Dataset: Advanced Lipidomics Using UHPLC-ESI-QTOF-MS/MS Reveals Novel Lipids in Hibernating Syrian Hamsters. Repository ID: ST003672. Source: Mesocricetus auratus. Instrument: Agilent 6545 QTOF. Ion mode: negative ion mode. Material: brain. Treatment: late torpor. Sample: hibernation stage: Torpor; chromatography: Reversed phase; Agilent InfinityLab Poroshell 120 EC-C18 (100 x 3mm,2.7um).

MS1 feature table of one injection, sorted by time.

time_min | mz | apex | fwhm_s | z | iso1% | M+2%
11.72 | 482.297 | 3.1e3 | 16 | 1 | 50 | -
11.72 | 593.019 | 3.0e3 | 11 | - | - | -
11.72 | 899.658 | 2.7e3 | 5 | 1 | 45 | -
11.72 | 369.300 | 1.9e3 | 51 | - | - | -
11.72 | 653.590 | 1.7e3 | 6 | - | - | -
11.72 | 429.013 | 1.6e3 | 13 | - | - | -
11.72 | 132.922 | 1.6e3 | 14 | - | - | -
11.72 | 789.625 | 1.3e3 | 7 | - | - | -
11.72 | 407.186 | 1.3e3 | 18 | - | - | -
11.72 | 444.261 | 1.2e3 | 15 | - | - | -
11.72 | 1002.646 | 1.2e3 | 3 | - | - | -
11.72 | 518.384 | 1.1e3 | 4 | - | - | -
11.72 | 396.315 | 1.1e3 | 17 | - | - | -
11.72 | 889.696 | 1.1e3 | 3 | 1 | 78 | -
11.72 | 501.240 | 9.2e2 | 7 | - | - | -
11.72 | 265.007 | 8.9e2 | 6 | - | - | -
11.72 | 345.014 | 8.8e2 | 11 | - | - | -
11.73 | 269.247 | 4.0e3 | 413 | - | - | -
11.73 | 627.571 | 3.1e3 | 5 | - | - | -
11.73 | 918.668 | 2.5e3 | 2 | 1 | 52 | -
11.73 | 608.560 | 2.2e3 | 3 | 1 | 46 | -
11.73 | 934.664 | 2.0e3 | 6 | 1 | 65 | -
11.73 | 668.583 | 1.9e3 | 4 | 1 | 44 | -
11.73 | 782.650 | 1.8e3 | 3 | 1 | 54 | -
11.73 | 116.972 | 1.7e3 | 13 | - | - | -
11.73 | 644.538 | 1.4e3 | 3 | - | - | -
11.73 | 102.931 | 1.3e3 | 13 | - | - | -
11.73 | 139.022 | 1.2e3 | 34 | - | - | -
11.73 | 1138.657 | 1.2e3 | 2 | - | - | -
11.73 | 551.025 | 1.2e3 | 10 | - | - | -
11.73 | 359.030 | 1.1e3 | 10 | - | - | -
11.73 | 799.012 | 1.1e3 | 9 | - | - | -
11.73 | 130.943 | 1.0e3 | 7 | - | - | -
11.74 | 116.928 | 2.7e3 | 16 | - | - | -
11.74 | 796.582 | 2.6e3 | 10 | 1 | 71 | -
11.74 | 467.409 | 2.3e3 | 6 | - | - | -
11.74 | 671.556 | 2.1e3 | 3 | 1 | 52 | -
11.74 | 555.348 | 1.8e3 | 13 | 1 | 40 | 60
11.74 | 968.595 | 1.7e3 | 6 | 1 | 61 | -
11.74 | 724.579 | 1.6e3 | 31 | - | - | -
